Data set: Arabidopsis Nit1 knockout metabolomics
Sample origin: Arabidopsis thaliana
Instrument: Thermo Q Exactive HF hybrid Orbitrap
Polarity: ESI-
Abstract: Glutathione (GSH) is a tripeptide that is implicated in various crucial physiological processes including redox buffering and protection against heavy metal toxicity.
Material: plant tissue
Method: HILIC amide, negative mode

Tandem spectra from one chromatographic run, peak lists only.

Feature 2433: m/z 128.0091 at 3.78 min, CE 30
128.010 100
84.044 7
82.029 25

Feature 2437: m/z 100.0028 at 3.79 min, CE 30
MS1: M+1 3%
72.992 100

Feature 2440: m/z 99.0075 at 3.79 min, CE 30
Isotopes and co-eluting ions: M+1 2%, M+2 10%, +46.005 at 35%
99.008 17
71.013 100

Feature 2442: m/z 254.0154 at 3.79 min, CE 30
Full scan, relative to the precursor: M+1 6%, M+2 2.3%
173.008 3
61.987 100

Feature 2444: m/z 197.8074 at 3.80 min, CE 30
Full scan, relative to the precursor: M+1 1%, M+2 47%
197.807 100
162.838 92
160.841 34
154.031 5

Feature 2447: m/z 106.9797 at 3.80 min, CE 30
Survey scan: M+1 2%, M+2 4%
106.980 100
80.964 8
79.956 35

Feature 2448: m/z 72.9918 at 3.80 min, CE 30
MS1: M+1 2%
73.028 1
72.992 100

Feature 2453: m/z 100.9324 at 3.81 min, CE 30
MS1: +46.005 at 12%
100.932 100
98.026 1
73.995 3
73.028 2
59.013 2
54.044 2

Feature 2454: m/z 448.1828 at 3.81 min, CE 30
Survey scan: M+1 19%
61.987 100

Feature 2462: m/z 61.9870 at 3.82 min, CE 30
61.987 100

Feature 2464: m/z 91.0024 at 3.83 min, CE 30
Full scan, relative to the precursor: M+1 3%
86.905 90
77.029 95
73.065 83
72.991 82
69.022 87
68.947 100
63.030 76
56.068 86
56.044 75
53.991 87
50.972 78

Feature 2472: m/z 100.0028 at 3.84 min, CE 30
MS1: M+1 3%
72.992 100

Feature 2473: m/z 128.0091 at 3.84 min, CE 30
128.010 100
84.043 6
82.028 28
59.965 6

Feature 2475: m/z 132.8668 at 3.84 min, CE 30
132.867 100
116.950 1
115.003 3
71.013 1

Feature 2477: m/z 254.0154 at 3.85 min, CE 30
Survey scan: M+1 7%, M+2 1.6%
173.008 2
61.987 100

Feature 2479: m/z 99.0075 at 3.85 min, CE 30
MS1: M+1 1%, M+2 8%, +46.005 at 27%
99.007 43
71.013 100
55.018 9
53.002 5

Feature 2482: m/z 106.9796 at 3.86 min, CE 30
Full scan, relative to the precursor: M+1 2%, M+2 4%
106.980 100
80.964 8
79.956 34

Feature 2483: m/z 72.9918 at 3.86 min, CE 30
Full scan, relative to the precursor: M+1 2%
73.028 67
72.992 100

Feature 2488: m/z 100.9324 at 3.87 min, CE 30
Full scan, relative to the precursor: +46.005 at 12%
100.932 100
73.995 2
73.028 5
72.992 2
59.013 3

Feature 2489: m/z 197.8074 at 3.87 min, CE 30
197.807 100
162.838 99
160.841 38
154.031 3

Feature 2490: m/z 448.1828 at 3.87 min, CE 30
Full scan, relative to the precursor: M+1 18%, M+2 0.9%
61.987 100

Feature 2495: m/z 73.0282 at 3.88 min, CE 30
73.028 100
55.939 1

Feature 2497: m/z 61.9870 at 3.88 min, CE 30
61.987 100

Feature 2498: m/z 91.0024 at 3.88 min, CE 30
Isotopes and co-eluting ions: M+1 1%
84.816 91
65.171 100

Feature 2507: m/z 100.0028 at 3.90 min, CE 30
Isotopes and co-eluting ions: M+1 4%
72.992 100

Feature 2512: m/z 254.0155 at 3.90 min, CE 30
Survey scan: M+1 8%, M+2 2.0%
61.987 100

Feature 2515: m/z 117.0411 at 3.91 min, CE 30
99.008 10
73.028 100

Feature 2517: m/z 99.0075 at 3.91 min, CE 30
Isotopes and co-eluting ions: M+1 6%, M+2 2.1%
99.008 100
71.013 54
55.018 45

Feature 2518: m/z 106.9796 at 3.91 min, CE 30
106.980 100
80.964 8
79.956 31

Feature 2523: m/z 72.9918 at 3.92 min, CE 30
73.028 100
72.992 25
